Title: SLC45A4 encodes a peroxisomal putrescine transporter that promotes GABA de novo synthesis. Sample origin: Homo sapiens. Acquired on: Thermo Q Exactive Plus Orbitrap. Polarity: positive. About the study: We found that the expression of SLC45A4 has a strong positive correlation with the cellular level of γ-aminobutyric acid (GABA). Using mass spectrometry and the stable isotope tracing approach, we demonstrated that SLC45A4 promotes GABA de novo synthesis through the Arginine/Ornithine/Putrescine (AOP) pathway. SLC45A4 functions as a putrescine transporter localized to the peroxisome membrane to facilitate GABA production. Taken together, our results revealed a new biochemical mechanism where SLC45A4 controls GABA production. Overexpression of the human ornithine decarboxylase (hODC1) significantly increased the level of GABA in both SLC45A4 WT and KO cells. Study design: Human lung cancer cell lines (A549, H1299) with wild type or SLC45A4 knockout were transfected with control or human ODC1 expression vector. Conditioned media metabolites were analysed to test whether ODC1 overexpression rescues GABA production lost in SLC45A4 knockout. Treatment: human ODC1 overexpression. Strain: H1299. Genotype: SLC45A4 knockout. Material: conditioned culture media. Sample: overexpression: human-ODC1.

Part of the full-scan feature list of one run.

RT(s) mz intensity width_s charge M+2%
2 74.097 9.6e6 9 1 -
3 407.284 6.6e5 10 1 -
3 87.092 5.6e5 5 - -
13 554.906 4.4e5 4 1 -
13 571.933 3.2e5 4 1 -
32 554.906 1.5e6 2 1 5
32 571.933 1.1e6 2 1 -
32 537.879 4.0e5 2 1 -
32 578.906 3.3e5 2 - -
51 571.933 4.5e5 2 1 -
51 554.906 6.4e5 2 1 -
59 554.906 3.0e6 3 1 4
59 571.933 2.3e6 3 1 4
59 537.879 9.4e5 3 1 5
59 578.906 7.3e5 3 1 -
59 552.911 5.6e5 3 - -
59 569.938 3.7e5 3 - -
64 554.906 5.9e6 3 1 4
64 571.933 4.2e6 3 1 5
64 537.879 1.6e6 3 1 5
64 578.906 1.4e6 2 1 4
64 552.911 1.1e6 3 1 -
64 569.937 8.1e5 3 1 -
64 597.912 5.1e5 3 1 -
64 614.939 5.0e5 2 1 -
69 554.906 7.7e6 2 1 4
69 571.933 5.7e6 3 1 4
69 537.879 2.2e6 2 1 4
69 578.906 1.8e6 2 1 6
69 552.911 1.4e6 3 1 -
69 614.939 6.9e5 2 1 -
69 535.884 4.1e5 2 1 -
70 569.937 1.0e6 2 1 -
70 597.913 7.0e5 3 1 -
70 369.125 3.9e5 6 1 -
70 226.180 3.4e5 9 - -
70 228.196 3.8e5 11 - -
71 505.328 5.5e5 7 1 -
72 393.286 1.4e7 6 1 3
72 434.313 2.8e6 6 1 3
72 376.260 2.2e6 6 1 -
72 504.324 1.6e6 7 - -
72 681.484 1.2e6 7 - -
72 400.306 9.4e5 5 1 -
72 721.507 8.5e5 11 - -
72 421.318 8.4e5 6 - -
72 663.454 6.1e5 7 - -
72 356.280 4.7e5 7 - -
72 445.336 3.9e5 5 - -
73 444.332 1.5e6 5 - -
73 398.242 4.7e5 6 - -
73 680.481 2.5e6 7 - -
73 532.385 1.9e6 5 1 6
73 576.411 1.9e6 5 1 8
73 488.359 1.8e6 5 1 6
73 432.239 9.4e5 6 1 -
73 473.265 8.6e5 7 1 -
73 722.510 4.1e5 10 1 -
73 620.437 1.6e6 5 1 8
73 360.363 1.6e6 5 1 5
73 664.463 1.5e6 5 1 10
73 708.489 8.4e5 5 1 12
73 415.212 4.6e5 6 1 -
74 752.516 5.3e5 5 1 13
74 326.378 3.3e5 5 1 -
74 332.331 3.3e6 5 1 3
74 554.906 9.2e6 3 1 4
74 571.933 6.9e6 3 1 5
74 537.879 2.5e6 3 1 5
74 578.906 2.2e6 3 1 5
74 552.911 1.8e6 3 1 -
74 569.937 1.4e6 3 1 -
74 597.913 8.8e5 3 1 -
74 614.939 8.6e5 3 1 -
74 535.884 5.1e5 3 1 -
74 576.911 4.3e5 3 1 -
74 595.935 3.8e5 3 1 -
75 304.300 6.3e5 5 1 -
75 313.322 3.6e6 6 1 2
76 288.290 5.6e5 8 - -
79 675.441 3.4e5 3 2 -
79 554.906 9.9e6 3 1 4
79 537.879 2.8e6 2 1 4
79 578.906 2.1e6 2 1 5
79 552.911 1.8e6 3 1 -
79 597.913 8.8e5 2 1 -
79 614.939 8.3e5 3 1 -
79 535.884 4.9e5 2 - -
79 576.911 4.1e5 2 1 -
79 595.935 3.5e5 2 - -
80 572.935 1.6e6 3 - -
80 569.938 1.5e6 3 - -
82 628.383 3.9e5 6 2 -
82 672.410 3.5e5 5 2 -
82 606.370 4.3e5 6 2 -
82 650.396 3.9e5 6 - -
82 584.357 4.1e5 7 2 -
83 562.344 3.7e5 6 2 -
84 166.052 3.4e5 19 - -
84 176.140 4.4e5 17 - -
85 167.049 4.5e5 16 - -
85 222.055 1.3e6 21 - -
86 184.046 3.6e5 15 - -
86 160.076 3.8e5 21 - -
86 200.023 1.9e6 17 1 -
86 241.050 1.7e6 17 - -
86 140.002 1.6e6 21 - -
86 175.001 1.4e6 19 - -
86 104.993 6.8e5 25 - -
87 182.032 5.8e5 20 - -
87 225.072 4.9e5 15 - -
87 199.039 3.2e5 22 - -
88 222.005 8.6e5 19 1 -
88 176.997 5.5e5 18 - -
88 194.118 3.6e5 20 - -
89 217.105 6.1e5 20 - -
90 173.079 5.0e5 25 - -
97 588.959 1.8e6 5 1 4
97 586.964 3.2e5 6 1 -
97 214.988 5.7e5 20 - -
103 572.935 6.3e6 4 - -
103 614.939 2.7e6 4 - -
103 619.882 1.0e6 4 1 -
103 570.940 1.0e6 4 - -
103 557.916 4.1e5 4 1 -
104 419.276 6.6e5 52 - -
104 554.906 3.5e7 4 1 4
104 571.933 3.1e7 4 - -
104 537.879 9.3e6 4 1 -
104 552.911 6.5e6 4 1 -
104 569.937 6.1e6 4 - -
104 597.912 2.5e6 4 1 -
104 595.934 1.7e6 3 1 -
104 573.936 1.5e6 4 - -
104 615.941 6.0e5 4 1 -
104 612.940 4.3e5 4 1 -
104 593.938 3.9e5 3 - -
104 567.942 3.8e5 4 1 -
104 478.861 3.2e5 4 - -
104 573.912 3.2e5 4 - -
108 578.906 8.0e6 2 1 5
108 535.884 1.8e6 2 1 -
108 595.934 1.7e6 2 1 -
108 576.911 1.5e6 2 1 -
108 550.916 4.4e5 2 - -
108 539.883 4.2e5 2 - -
108 540.891 3.6e5 2 1 -
108 593.938 3.5e5 2 1 -
116 117.103 3.2e5 14 - -
116 242.079 6.0e5 16 1 -
116 227.068 4.2e5 16 - -
117 554.906 3.5e7 1 1 5
117 571.933 2.0e7 1 1 5
117 578.906 1.2e7 1 1 5
117 537.879 1.2e7 1 1 5
117 552.911 6.6e6 1 1 -
117 378.249 4.4e6 41 1 3
117 569.937 3.8e6 1 1 -
117 597.912 2.9e6 1 1 -
117 576.911 2.3e6 1 1 -
117 535.884 2.2e6 1 1 -
117 614.939 2.0e6 1 1 -
117 595.934 1.9e6 1 - -
117 360.181 8.5e5 44 1 -
117 588.959 7.5e5 1 - -
117 343.154 6.7e5 44 1 -
117 619.882 6.6e5 1 - -
117 277.128 5.8e5 93 1 -
117 550.916 4.6e5 1 - -
117 612.942 3.9e5 1 - -
117 210.170 3.4e5 14 - -
117 478.861 3.4e5 1 - -
117 274.274 3.2e5 8 - -
117 361.222 2.9e6 41 1 3
117 193.144 7.4e5 16 1 8
117 251.185 5.5e5 218 - -
117 244.094 5.0e5 18 - -
117 294.155 4.5e5 34 - -
117 225.052 4.4e5 17 - -
118 383.204 1.1e6 41 1 3
118 114.092 7.8e5 11 1 -
118 208.170 5.6e5 17 1 -
118 288.290 4.0e5 18 1 -
118 219.134 4.2e5 5 - -
119 203.068 6.1e5 4 - -
119 193.002 4.1e5 5 - -
119 310.201 8.4e5 5 1 -
119 263.160 5.2e5 4 1 -
119 244.264 4.4e5 4 1 -
119 307.187 4.1e5 4 - -
120 123.056 2.6e6 4 1 -
120 496.340 7.1e5 4 1 -
120 205.147 3.7e5 4 - -
120 309.127 1.2e7 4 1 4
120 169.134 2.7e6 4 1 -
120 130.159 2.0e6 4 1 -
120 388.254 1.1e6 4 1 -
120 476.307 7.9e5 4 1 -
120 520.333 6.5e5 4 1 -
120 202.084 5.2e5 7 - -
